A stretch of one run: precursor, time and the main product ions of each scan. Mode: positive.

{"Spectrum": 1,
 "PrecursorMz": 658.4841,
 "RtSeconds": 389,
 "mz": [149.0947, 153.0998, 191.1055, 211.0940, 228.1402, 253.1934, 264.7581, 285.2289, 291.1857, 312.2144, 313.2493, 333.2451, 365.1330, 366.1416, 386.2398, 393.2196, 414.2992, 440.2453, 473.3635, 483.3014, 483.3700, 489.3041, 623.4485, 637.3328, 640.4088, 655.4489, 656.4189, 656.4257],
 "intensity": [55, 39, 52, 39, 37, 42, 34, 37, 40, 40, 48, 56, 58, 48, 37, 39, 37, 36, 67, 48, 38, 46, 90, 34, 40, 66, 60, 100]}

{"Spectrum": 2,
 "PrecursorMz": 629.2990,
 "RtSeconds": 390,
 "mz": [105.0363, 105.0712, 107.0837, 159.1174, 161.0976, 177.1631, 194.1915, 213.1655, 215.1542, 233.1445, 259.1838, 261.1074, 261.1468, 262.1375, 267.1689, 281.1916, 317.1750, 354.2195, 409.1280, 409.2116, 433.3222, 507.2116, 513.3601, 513.3859, 564.3547, 573.3851, 626.4168, 627.4296],
 "intensity": [22, 35, 53, 54, 23, 22, 24, 22, 28, 22, 35, 100, 22, 24, 36, 22, 36, 25, 31, 22, 22, 32, 29, 34, 24, 28, 27, 36]}

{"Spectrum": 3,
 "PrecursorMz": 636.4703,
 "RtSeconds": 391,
 "mz": [111.0187, 119.0821, 197.0925, 201.9602, 223.1432, 231.1771, 267.1580, 289.1756, 311.2488, 317.1743, 319.1833, 323.2575, 348.1891, 355.2808, 390.2526, 395.3168, 410.1534, 433.3036, 451.3117, 551.3264, 565.4134, 575.4249, 610.4099, 633.3243, 633.3854, 633.4443, 634.3269, 634.4405],
 "intensity": [21, 26, 20, 20, 23, 24, 30, 24, 27, 28, 26, 25, 33, 27, 20, 22, 22, 35, 20, 20, 22, 23, 26, 90, 46, 100, 43, 63]}

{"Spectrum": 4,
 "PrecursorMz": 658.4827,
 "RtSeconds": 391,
 "mz": [94.8855, 153.0853, 163.0723, 167.1102, 189.1097, 223.0898, 243.1697, 261.1532, 293.2340, 313.1865, 333.1709, 337.1987, 345.2232, 349.2340, 365.1428, 417.3167, 435.3103, 436.3280, 439.3535, 446.2676, 451.3205, 456.3669, 469.3201, 623.3895, 643.5891, 655.4183, 656.4308, 656.4519],
 "intensity": [28, 30, 26, 63, 31, 28, 43, 35, 28, 43, 26, 29, 28, 40, 27, 27, 31, 47, 31, 27, 57, 30, 42, 29, 28, 100, 32, 45]}

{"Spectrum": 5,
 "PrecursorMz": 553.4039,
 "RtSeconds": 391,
 "mz": [129.0609, 155.1095, 177.1075, 195.1042, 211.0958, 227.1085, 249.1473, 261.1090, 263.2526, 271.1970, 286.6921, 312.2651, 319.2224, 331.2029, 341.1710, 384.2343, 471.3605, 487.3473, 503.6667, 508.3770, 509.3373, 515.3910, 531.3264, 536.1732, 550.3329, 550.3771, 551.3397, 551.3893],
 "intensity": [11, 12, 11, 10, 16, 12, 11, 14, 12, 11, 11, 15, 21, 10, 17, 12, 11, 13, 11, 13, 12, 11, 11, 12, 12, 23, 100, 56]}

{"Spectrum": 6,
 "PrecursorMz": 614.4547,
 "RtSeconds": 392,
 "mz": [109.0683, 109.1032, 163.1510, 166.0979, 167.0732, 171.1173, 221.1408, 249.1199, 307.2095, 324.2480, 325.2048, 337.2314, 365.1444, 392.2941, 415.2556, 428.3575, 435.3246, 441.3404, 461.2908, 462.2651, 468.3561, 481.2466, 516.8999, 557.3660, 578.8788, 584.3506, 612.3548, 612.4112],
 "intensity": [55, 60, 58, 67, 57, 65, 54, 54, 76, 54, 68, 65, 96, 54, 55, 55, 71, 59, 54, 61, 57, 57, 62, 56, 55, 74, 100, 67]}

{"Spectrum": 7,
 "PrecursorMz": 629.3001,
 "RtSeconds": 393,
 "mz": [101.1370, 104.8583, 105.0350, 119.0811, 131.0858, 170.1091, 183.1195, 201.1646, 251.0934, 261.1079, 262.1151, 263.1214, 287.0862, 287.1900, 317.1741, 320.1247, 332.7782, 355.2852, 385.1593, 388.2473, 409.1253, 410.1281, 421.3232, 449.1528, 507.1997, 508.2025, 592.3799, 627.4023],
 "intensity": [10, 9, 15, 9, 13, 9, 10, 11, 9, 88, 38, 13, 13, 10, 12, 10, 9, 11, 10, 10, 100, 23, 13, 15, 35, 20, 18, 12]}

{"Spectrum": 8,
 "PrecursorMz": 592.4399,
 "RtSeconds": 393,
 "mz": [117.0680, 163.1379, 179.1719, 183.2191, 184.0815, 229.1804, 235.0791, 239.0532, 251.1375, 267.1538, 309.1483, 311.2540, 317.1785, 325.1216, 325.2256, 335.1854, 347.2729, 355.2842, 388.2523, 391.3280, 471.3594, 534.3592, 551.3311, 552.3358, 553.3429, 589.0455, 589.4140, 590.4165],
 "intensity": [15, 14, 21, 15, 13, 13, 13, 13, 21, 23, 13, 30, 14, 13, 13, 13, 19, 16, 31, 13, 13, 14, 87, 100, 22, 15, 70, 68]}

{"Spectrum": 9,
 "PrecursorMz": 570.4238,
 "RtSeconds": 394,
 "mz": [97.0379, 109.0993, 119.0863, 123.0443, 133.0825, 145.0999, 189.0904, 195.0651, 198.9110, 225.1114, 229.1596, 240.2879, 293.1996, 317.1802, 327.3020, 349.2915, 353.3094, 365.1510, 379.2529, 381.3004, 383.2755, 443.3091, 527.3350, 531.0812, 545.3096, 567.3834, 568.1434, 568.3645],
 "intensity": [45, 43, 40, 49, 63, 40, 43, 45, 41, 43, 64, 45, 45, 42, 53, 50, 53, 44, 45, 45, 58, 45, 78, 42, 41, 61, 60, 100]}

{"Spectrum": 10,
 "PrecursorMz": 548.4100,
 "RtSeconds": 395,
 "mz": [81.9869, 109.1096, 161.0040, 172.0288, 228.1132, 234.1199, 249.1439, 255.1432, 265.1107, 277.1729, 288.2494, 289.2327, 302.2031, 313.2881, 320.2674, 329.0203, 337.1678, 345.4113, 369.2358, 411.3539, 448.3264, 513.4014, 529.3498, 545.3423, 545.4080, 545.4861, 546.3474, 546.3868],
 "intensity": [22, 31, 20, 19, 26, 19, 20, 20, 20, 24, 21, 20, 28, 22, 20, 24, 20, 22, 19, 19, 19, 19, 24, 100, 86, 21, 81, 76]}

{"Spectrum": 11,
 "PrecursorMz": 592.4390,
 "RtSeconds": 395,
 "mz": [137.1352, 173.1006, 179.1349, 226.9524, 255.2163, 263.1297, 284.1319, 291.1161, 311.2542, 312.2564, 317.1742, 337.1043, 352.2934, 378.2583, 381.2590, 385.2910, 407.2143, 409.3559, 473.1057, 551.3384, 552.3375, 553.3470, 554.3549, 555.3676, 589.3831, 589.4160, 590.3702, 590.4285],
 "intensity": [17, 17, 20, 15, 15, 16, 16, 20, 52, 39, 28, 15, 15, 14, 14, 24, 14, 18, 15, 81, 37, 100, 31, 19, 38, 67, 16, 30]}

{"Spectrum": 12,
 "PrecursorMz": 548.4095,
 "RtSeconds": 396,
 "mz": [159.0798, 167.1503, 181.0806, 192.1160, 201.1730, 233.0809, 234.1233, 235.1346, 246.0871, 247.1364, 249.1116, 253.1085, 261.1089, 305.7669, 355.2937, 369.2364, 389.1732, 392.3178, 419.2527, 423.2074, 433.2727, 441.7661, 531.3366, 545.3441, 545.3923, 545.8653, 546.3524, 546.3999],
 "intensity": [20, 20, 23, 24, 21, 20, 21, 23, 22, 24, 33, 21, 21, 25, 40, 26, 20, 22, 20, 20, 20, 25, 36, 74, 89, 26, 100, 56]}

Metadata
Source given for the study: LapTop
MS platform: maXis
Study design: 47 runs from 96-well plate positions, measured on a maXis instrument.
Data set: LapTop v2
Accession: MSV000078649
